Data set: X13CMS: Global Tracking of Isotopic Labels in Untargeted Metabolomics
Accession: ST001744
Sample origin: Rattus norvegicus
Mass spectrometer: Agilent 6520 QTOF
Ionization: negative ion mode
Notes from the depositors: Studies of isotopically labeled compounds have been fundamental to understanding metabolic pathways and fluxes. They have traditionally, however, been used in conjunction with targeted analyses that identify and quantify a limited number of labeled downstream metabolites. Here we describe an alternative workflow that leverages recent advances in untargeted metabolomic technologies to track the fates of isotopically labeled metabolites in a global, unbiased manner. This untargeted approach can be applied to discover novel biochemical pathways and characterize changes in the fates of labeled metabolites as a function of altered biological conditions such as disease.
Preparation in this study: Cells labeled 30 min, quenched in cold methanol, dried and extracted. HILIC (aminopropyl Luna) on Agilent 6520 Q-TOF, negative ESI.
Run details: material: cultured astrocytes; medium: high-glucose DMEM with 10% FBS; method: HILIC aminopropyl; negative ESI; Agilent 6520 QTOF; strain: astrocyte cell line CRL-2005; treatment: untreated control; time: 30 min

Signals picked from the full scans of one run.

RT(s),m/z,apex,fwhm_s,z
1395,254.968,3.9e3,35,-
1395,282.938,3.2e3,9,-
1395,402.996,2.4e3,20,-
1396,255.105,7.1e3,27,-
1396,353.089,2.3e3,18,-
1397,249.032,2.8e3,15,-
1397,388.978,2.8e3,27,-
1397,236.072,2.2e3,11,-
1398,364.936,2.4e3,14,-
1398,181.006,2.2e3,8,-
1399,119.034,6.7e3,45,-
1399,291.005,4.1e3,27,-
1400,306.980,6.7e3,36,-
1401,131.082,5.3e3,52,-
1402,298.915,2.8e3,11,-
1402,380.917,2.8e3,19,-
1402,352.941,2.7e3,15,-
1403,404.955,3.9e3,35,-
1403,249.027,2.7e3,8,-
1403,374.967,2.3e3,32,-
1404,128.004,5.2e3,44,-
1404,114.985,2.6e3,81,-
1404,209.002,8.1e3,39,-
1405,322.956,6.1e3,37,-
1406,338.933,3.0e3,16,-
1406,406.918,2.9e3,15,-
1407,420.933,3.0e3,25,-
1408,390.941,3.6e3,40,-
1408,240.960,3.2e3,29,-
1409,326.122,7.2e3,45,-
1409,366.896,2.3e3,21,-
1410,224.981,7.5e3,34,-
1410,276.989,3.0e3,40,-
1410,268.917,3.0e3,10,-
1410,226.933,2.1e3,9,-
1412,292.964,5.7e3,40,-
1412,120.927,5.3e3,69,-
1412,284.897,2.6e3,22,-
1413,226.938,2.7e3,7,-
1414,236.087,2.2e3,18,-
1414,282.928,2.1e3,8,-
1415,324.918,3.2e3,24,-
1416,194.987,6.6e3,53,-
1416,376.927,3.7e3,38,-
1417,270.888,2.4e3,6,-
1418,308.940,5.8e3,39,-
1418,352.877,2.5e3,26,-
1419,392.903,3.2e3,31,-
1419,360.949,2.3e3,37,-
1419,144.973,6.3e3,55,-
1419,362.915,3.7e3,16,-
1419,226.934,2.9e3,29,-
1420,268.912,2.8e3,8,-
1420,406.912,2.7e3,17,-
1421,240.956,2.4e3,16,-
1422,225.058,2.2e3,8,-
1423,238.022,2.6e3,60,-
1424,210.961,7.0e3,46,-
1426,266.930,2.4e3,34,-
1426,341.024,2.3e3,62,-
1427,325.050,3.3e3,59,-
1427,354.850,2.2e3,8,-
1428,262.975,3.2e3,40,-
1429,364.878,4.0e3,8,-
1429,378.885,3.8e3,27,-
1429,286.861,2.1e3,12,-
1430,137.035,6.8e3,57,-
1430,294.922,6.3e3,54,-
1430,362.908,4.8e3,44,-
1430,310.896,3.4e3,15,-
1430,268.907,2.5e3,6,-
1431,278.947,6.4e3,60,-
1432,346.933,2.8e3,52,-
1433,224.984,3.3e3,17,-
1433,446.870,2.7e3,18,-
1433,462.841,2.5e3,31,-
1434,222.048,5.7e3,70,-
1434,252.915,3.2e3,15,-
1435,100.964,2.9e3,68,-
1435,530.832,2.5e3,20,-
1436,262.973,3.2e3,64,-
1436,272.876,2.1e3,37,-
1438,270.880,4.6e3,43,-
1438,254.905,4.0e3,52,-
1438,336.879,3.7e3,16,-
1438,236.938,3.2e3,43,-
1439,354.843,2.8e3,29,-
1439,514.854,2.7e3,51,-
1440,530.827,2.6e3,25,-
1441,189.039,7.0e3,39,-
1441,338.868,3.9e3,38,-
1441,409.011,2.3e3,51,-
1442,570.775,2.4e3,29,-
1442,446.867,2.4e3,28,-
1442,600.780,2.3e3,45,-
1443,366.867,2.3e3,25,-
1445,378.880,3.4e3,20,-
1445,488.821,2.3e3,14,-
1446,348.894,8.8e3,36,-
1446,46.003,3.1e3,48,-
